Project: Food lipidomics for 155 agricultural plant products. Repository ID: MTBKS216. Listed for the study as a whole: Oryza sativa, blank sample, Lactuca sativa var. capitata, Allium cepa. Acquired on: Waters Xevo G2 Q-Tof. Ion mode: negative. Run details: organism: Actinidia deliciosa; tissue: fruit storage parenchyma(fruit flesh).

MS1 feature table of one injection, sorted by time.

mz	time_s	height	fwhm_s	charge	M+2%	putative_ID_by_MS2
509.448	264	3.9e3	4	1	-
669.447	264	1.3e3	4	-	-
322.711	264	6.3e2	1	-	-
555.453	265	1.1e3	3	1	-
411.385	266	2.1e3	6	1	-
695.463	266	1.9e3	12	1	-
671.468	266	1.4e3	8	-	-
845.585	266	9.3e2	1	-	-
133.015	266	7.2e2	5	-	-
806.571	266	6.9e2	3	-	-
826.568	267	2.0e3	6	1	-
109.042	267	5.3e2	4	-	-
825.574	267	2.2e3	4	-	-
716.524	268	6.8e3	5	1	10	PE 34:1, C39H76NO8P [M-H]-
805.581	268	3.7e3	8	1	15
804.577	270	7.4e3	8	-	-
742.540	272	6.2e3	9	1	21
815.552	272	8.2e2	6	-	-
821.557	272	6.3e2	8	1	-
831.595	273	4.9e3	10	1	-
693.463	274	7.5e2	4	-	-
830.592	275	8.5e3	11	-	-	PC 36:2, C44H84NO8P [M+HCOO]-
847.589	275	7.9e2	12	-	-
770.579	275	6.0e2	7	-	-
846.624	275	5.4e2	5	-	-
133.014	276	6.3e2	5	-	-
669.448	276	5.6e2	8	-	-
821.572	277	6.8e2	2	1	-
976.626	277	6.9e2	5	-	-
697.487	278	9.0e2	11	-	-
698.475	278	5.9e2	5	-	-
820.569	279	7.5e2	14	1	-
826.564	279	6.1e2	4	-	-
669.459	279	5.6e2	5	-	-
115.004	280	5.7e2	1	-	-
910.665	280	9.8e2	3	-	-
802.564	280	5.9e2	6	-	-
180.839	280	9.5e2	3	-	-
697.477	281	9.9e2	8	-	-
598.519	281	8.9e2	2	-	-
581.529	281	2.6e3	3	1	-
840.580	281	7.7e2	3	-	-
180.837	281	6.4e2	3	-	-
158.975	282	1.1e3	7	-	-
672.464	282	7.1e2	3	-	-
100.929	282	1.2e3	2	-	-
991.661	283	5.4e2	3	-	-
669.446	283	9.1e2	5	-	-
819.580	284	8.3e2	3	-	-
828.585	284	2.9e3	3	1	-
697.483	284	1.3e3	7	-	-
818.578	284	9.2e2	4	-	-
671.466	284	1.2e3	5	1	-
827.588	285	3.8e3	4	1	-
180.841	285	6.1e2	3	-	-
176.844	285	1.4e3	10	-	-
820.558	285	8.5e2	5	1	-
817.566	285	9.2e2	3	-	-
100.932	285	1.6e3	16	-	-
158.973	285	8.0e2	2	-	-
817.574	286	1.1e3	3	-	-
671.460	286	1.0e3	5	-	-
669.457	286	6.6e2	4	-	-
768.558	287	1.6e3	5	-	-
816.573	288	1.1e3	5	-	-
974.634	288	1.3e3	3	-	-
975.622	288	1.1e3	3	-	-
814.640	288	3.4e3	4	1	-
699.500	288	7.4e2	5	-	-
912.612	288	7.1e2	4	-	-
900.669	289	6.4e2	2	-	-
860.648	289	6.1e3	4	1	-
877.641	289	3.1e3	5	1	17
974.624	289	1.8e3	4	1	-
180.836	289	7.2e2	3	-	-
850.621	289	2.8e3	4	1	77
886.669	289	7.6e2	5	-	-
818.571	289	6.0e2	2	-	-
831.604	290	1.0e3	3	-	-
853.622	290	7.4e2	4	1	-
671.471	291	1.1e3	4	-	-
144.883	291	5.5e2	3	-	-
133.013	291	6.2e2	10	-	-
583.478	291	9.7e2	4	-	-
673.476	291	6.7e2	5	-	-
913.613	292	7.5e2	1	-	-
537.481	292	2.0e3	4	1	-
816.583	293	7.1e2	5	-	-
744.553	294	1.4e3	3	-	-
538.489	294	7.3e2	2	-	-
180.840	294	7.5e2	5	-	-
696.470	294	6.4e2	4	-	-
744.562	295	1.7e3	4	1	-
830.599	295	1.4e3	1	-	-
697.483	295	1.2e3	4	-	-
669.450	295	7.1e2	5	-	-
109.041	295	6.3e2	3	-	-
831.604	296	5.9e2	4	-	-
671.464	296	1.0e3	3	-	-
144.880	296	5.5e2	3	-	-
832.609	298	2.2e3	7	1	-
842.640	299	8.5e2	3	1	52
695.461	299	1.1e3	6	-	-
180.839	300	7.8e2	12	-	-
830.585	300	5.5e2	2	-	-
671.467	301	1.0e3	13	-	-
990.647	301	5.3e2	3	-	-
669.456	302	7.3e2	4	-	-
874.663	302	3.9e3	4	1	-
828.662	302	1.9e3	4	-	-
865.640	302	1.3e3	2	1	-
891.653	302	2.0e3	4	1	-
988.642	302	1.9e3	4	1	-
672.472	302	5.8e2	5	-	-
864.635	303	1.8e3	4	-	-
829.666	303	9.2e2	5	-	-
699.489	304	6.0e2	2	-	-
892.671	305	8.7e2	3	-	-
893.695	305	8.2e2	2	-	-
830.595	305	5.8e2	4	-	-
770.571	305	6.1e2	2	-	-
939.703	305	7.1e2	3	-	-
697.487	305	8.4e2	12	-	-
928.677	306	5.4e2	3	-	-
109.039	306	6.4e2	2	-	-
696.469	306	8.8e2	2	-	-
133.015	306	6.6e2	2	-	-
180.843	307	9.5e2	2	-	-
938.699	308	1.3e3	5	1	-
832.598	308	8.6e2	3	-	-
626.553	308	9.0e2	3	-	-
699.497	308	6.5e2	8	-	-
158.976	309	1.3e3	6	-	-
723.547	309	6.3e2	2	-	-
609.559	309	2.4e3	4	1	-
109.041	310	8.3e2	4	-	-
856.651	311	7.9e2	2	-	-
856.662	313	7.3e2	2	-	-
696.466	313	5.3e2	2	-	-
697.491	314	6.3e2	4	-	-
158.977	314	1.0e3	5	-	-
109.041	315	6.2e2	2	-	-
956.676	315	7.2e2	5	1	-
843.675	316	2.8e3	3	-	-
878.652	316	3.6e3	5	1	48
1002.660	316	3.3e3	5	1	-
888.680	317	7.9e3	5	1	25	C49H94NO12-
842.676	317	5.6e3	4	1	13
905.670	317	4.3e3	5	1	-
176.844	317	1.2e3	30	-	-
941.645	317	5.7e2	3	1	-
914.700	318	6.2e2	4	1	-
998.698	319	6.1e2	2	-	-
671.472	322	8.8e2	3	-	-
697.481	324	6.2e2	6	-	-
158.976	324	1.2e3	13	-	-
669.465	324	5.4e2	2	-	-
672.464	324	6.2e2	2	-	-
695.472	325	9.3e2	2	-	-
826.574	325	5.5e2	4	-	-
862.643	326	5.7e2	3	-	-
985.669	326	5.5e2	2	-	-
887.657	326	1.1e3	3	1	-
180.840	327	9.3e2	12	-	-
860.632	327	7.7e2	5	-	-
984.649	327	5.3e2	4	1	-
870.663	327	1.2e3	3	1	20
671.462	329	8.0e2	5	-	-
893.676	330	1.3e3	2	-	-
921.694	330	6.8e2	3	-	-
955.668	330	6.2e2	1	-	-
699.501	330	5.3e2	6	-	-
142.882	331	6.0e2	2	-	-
902.694	331	4.2e3	4	1	21
1016.672	331	1.2e3	4	-	-
894.668	331	1.1e3	4	1	-
892.666	331	2.8e3	4	-	-
919.684	331	2.2e3	5	1	-
111.008	331	1.1e3	3	-	-
856.686	332	2.0e3	4	1	24
176.842	332	1.1e3	4	-	-
1017.676	332	1.0e3	4	-	-
109.040	332	8.4e2	1	-	-
879.642	332	1.5e3	5	-	-
880.640	333	7.8e2	2	-	-
158.974	334	8.8e2	2	-	-
671.460	334	8.0e2	2	-	-
950.674	335	8.0e2	3	-	-
949.673	335	8.1e2	4	-	-
158.978	336	9.9e2	2	-	-
693.439	336	7.1e2	1	-	-
133.013	336	5.5e2	3	-	-
695.467	337	9.0e2	2	1	-
950.690	337	5.2e2	3	-	-
176.845	337	9.0e2	5	-	-
699.498	337	6.3e2	3	1	-
637.595	338	6.5e2	2	-	-
178.842	339	1.8e3	72	-	-
111.009	339	1.0e3	12	-	-
872.626	339	8.5e2	5	-	-
881.652	339	6.8e3	5	-	-
898.642	339	9.0e2	4	-	-
871.625	340	1.7e3	4	-	-
109.041	340	7.2e2	5	-	-
882.653	341	4.1e3	5	1	-
901.661	341	6.8e2	3	-	-
873.624	341	6.5e2	3	-	-
899.657	341	5.5e2	2	-	-
176.846	341	8.6e2	1	-	-
726.627	342	6.5e2	4	-	-
716.598	342	7.3e2	4	-	-
874.640	342	6.4e2	4	-	-
743.619	342	5.3e2	2	-	-
695.459	343	6.1e2	2	-	-
158.976	343	1.4e3	14	-	-
1031.693	345	7.7e2	6	-	-
916.709	345	3.6e3	5	1	25
906.681	345	1.9e3	4	-	-
908.682	345	1.0e3	4	1	-
870.704	345	1.4e3	4	1	-
1030.683	345	1.2e3	3	-	-
942.736	345	5.5e2	3	1	-
933.703	346	1.9e3	4	1	-
907.688	346	1.2e3	4	-	-
968.670	346	7.0e2	5	1	33
697.476	346	8.5e2	5	-	-
934.708	348	6.1e2	2	1	-
858.657	349	7.0e2	3	-	-
882.662	350	7.2e2	3	1	-
857.652	350	1.0e3	5	-	-
695.463	350	6.8e2	8	-	-
109.040	351	5.3e2	6	-	-
858.644	352	6.4e2	2	-	-
180.840	353	8.4e2	7	-	-
322.718	354	5.8e2	3	-	-
299.203	355	6.3e2	2	-	-
898.703	356	6.8e2	3	1	-
1027.744	357	5.5e2	3	-	-
176.844	357	1.2e3	20	-	-
874.640	357	7.6e2	5	1	-
883.666	357	6.0e3	5	1	-
873.638	357	1.2e3	4	1	53
900.667	358	9.2e2	5	-	-
191.018	359	2.2e3	2	-	-
133.016	359	5.8e2	4	-	-
885.676	359	1.4e3	5	-	-
109.040	360	6.5e2	6	-	-
930.721	360	8.8e2	3	-	-
180.838	361	7.6e2	3	-	-
111.006	362	6.5e2	1	-	-
857.646	362	1.8e3	5	-	-
857.656	363	1.7e3	2	1	21
111.008	364	7.1e2	2	-	-
697.483	364	5.7e2	7	-	-
871.660	365	7.5e2	3	-	-
858.641	366	5.3e2	2	-	-
158.976	367	1.0e3	2	-	-
695.464	367	9.5e2	1	-	-
883.669	368	2.2e3	4	-	-
180.840	368	8.8e2	7	-	-
1004.754	368	1.1e3	1	1	-
1003.737	369	1.9e3	2	-	-
176.844	369	9.2e2	12	-	-
860.670	370	2.9e3	2	-	-
1004.744	370	1.3e3	2	-	-
859.665	370	5.3e3	5	1	26
1003.744	370	1.6e3	2	-	-
849.634	370	1.3e3	4	1	-
697.481	371	6.6e2	3	-	-
1029.761	373	2.6e3	5	1	31
699.493	373	5.6e2	2	-	-
877.662	373	7.0e2	3	-	-
902.674	373	1.1e3	6	-	-
875.653	374	1.4e3	6	1	-
885.682	375	9.2e3	6	1	20
180.840	375	5.4e2	3	-	-
1055.779	376	9.4e2	6	1	-
903.680	376	6.5e2	5	-	-
877.660	377	5.7e2	3	-	-
887.692	378	1.2e3	2	-	-
180.838	378	6.9e2	8	-	-
696.452	379	5.3e2	1	-	-
176.844	380	9.6e2	9	-	-
671.465	380	6.2e2	8	-	-
180.841	382	7.3e2	5	-	-
109.041	384	6.5e2	2	-	-
111.008	384	7.0e2	13	-	-
1005.757	385	1.3e3	4	-	-
1006.767	386	7.1e2	3	-	-
1031.788	387	1.5e3	2	1	-
133.014	388	6.9e2	2	-	-
1031.771	388	1.6e3	4	1	-
671.465	389	5.7e2	7	-	-
158.975	391	1.2e3	12	-	-
109.039	393	7.4e2	3	-	-
693.446	393	6.5e2	1	-	-
695.463	393	5.6e2	5	-	-
1057.788	394	6.8e2	2	-	-
176.844	394	1.2e3	27	-	-
133.012	395	5.5e2	4	-	-
180.840	395	1.1e3	23	-	-
697.492	397	5.5e2	2	-	-
1058.774	398	6.3e2	1	-	-
111.009	398	6.4e2	3	-	-
887.698	398	1.3e3	4	1	16
671.469	399	7.5e2	11	-	-
178.842	399	2.1e3	57	-	-
158.973	401	8.3e2	2	-	-
695.470	401	7.2e2	4	-	-
180.837	401	7.5e2	3	-	-
1007.775	402	9.4e2	3	1	-
191.020	403	1.4e3	11	-	-
696.458	404	5.3e2	2	-	-
1033.790	404	2.2e3	2	1	26
158.975	405	1.3e3	7	-	-
1033.799	406	1.6e3	2	-	-
1059.809	407	8.9e2	3	1	43
1096.792	408	5.3e2	2	-	-
320.715	410	7.0e2	5	-	-
191.020	413	1.4e3	8	-	-
158.978	414	8.8e2	2	-	-
695.471	414	5.6e2	4	-	-
671.468	415	6.0e2	3	1	-
699.483	415	6.7e2	2	-	-
109.040	416	5.4e2	10	-	-
671.459	417	6.4e2	1	-	-
191.020	419	1.1e3	5	-	-
109.040	420	6.8e2	5	-	-
187.939	421	5.5e2	2	-	-
671.462	421	5.3e2	5	-	-
180.840	424	6.3e2	6	-	-
671.476	425	7.6e2	2	-	-
695.472	425	6.1e2	5	-	-
100.932	426	1.4e3	2	-	-
299.201	427	5.6e2	3	-	-
100.934	427	7.4e2	1	-	-
109.041	428	7.1e2	7	-	-
191.020	429	2.4e3	9	-	-
111.009	430	1.1e3	7	-	-
917.690	430	1.5e3	4	-	-
918.686	431	1.2e3	4	-	-
695.478	433	6.0e2	3	-	-
671.461	435	7.5e2	2	-	-
695.478	436	6.2e2	2	-	-
191.021	437	1.1e3	7	-	-
671.462	438	5.7e2	7	-	-
178.841	439	1.7e3	9	-	-
100.934	440	1.1e3	9	-	-
299.197	440	5.4e2	2	-	-
158.975	440	1.0e3	7	-	-
299.202	441	5.3e2	3	-	-
180.838	442	7.4e2	3	-	-
176.843	442	1.1e3	10	-	-
178.844	443	1.2e3	5	-	-
838.660	443	6.9e2	2	-	-
909.680	446	8.7e2	2	1	-
133.013	446	5.7e2	3	-	-
919.705	446	9.9e2	2	1	26
191.020	447	1.7e3	8	-	-
695.471	448	5.5e2	3	-	-
111.008	449	9.3e2	7	-	-
176.842	449	8.8e2	2	-	-
219.845	449	5.8e2	2	-	-
180.837	449	5.5e2	2	-	-
695.452	450	6.7e2	1	-	-
158.977	450	6.2e2	1	-	-
180.841	453	5.9e2	7	-	-
158.975	454	1.0e3	7	-	-
176.844	455	1.1e3	8	-	-
299.204	455	6.1e2	4	-	-
671.470	455	9.0e2	1	-	-
100.933	456	1.2e3	5	-	-
109.041	457	6.8e2	2	-	-
133.014	459	6.5e2	3	-	-
111.009	461	9.1e2	7	-	-
191.020	463	1.7e3	9	-	-
671.458	463	6.3e2	4	-	-
921.715	463	8.8e2	4	-	-
922.718	464	6.8e2	5	-	-
219.844	465	7.9e2	3	-	-
911.694	465	5.5e2	6	-	-
144.876	467	5.8e2	1	-	-
176.842	470	8.8e2	2	-	-
176.844	470	8.4e2	9	-	-
180.840	471	7.4e2	7	-	-
749.624	471	8.8e2	3	-	-
178.842	472	1.3e3	7	-	-
158.975	472	8.2e2	7	-	-
748.617	472	1.3e3	5	-	-
100.934	472	1.1e3	5	-	-
695.458	473	6.0e2	4	-	-
109.042	474	7.0e2	1	-	-
178.839	477	9.7e2	1	-	-
191.019	478	1.4e3	11	1	-
122.037	479	5.9e2	2	-	-
915.690	479	5.8e2	2	-	-
111.009	480	8.2e2	13	-	-
219.846	480	5.4e2	3	-	-
299.204	481	6.6e2	10	-	-
695.473	483	9.3e2	1	-	-
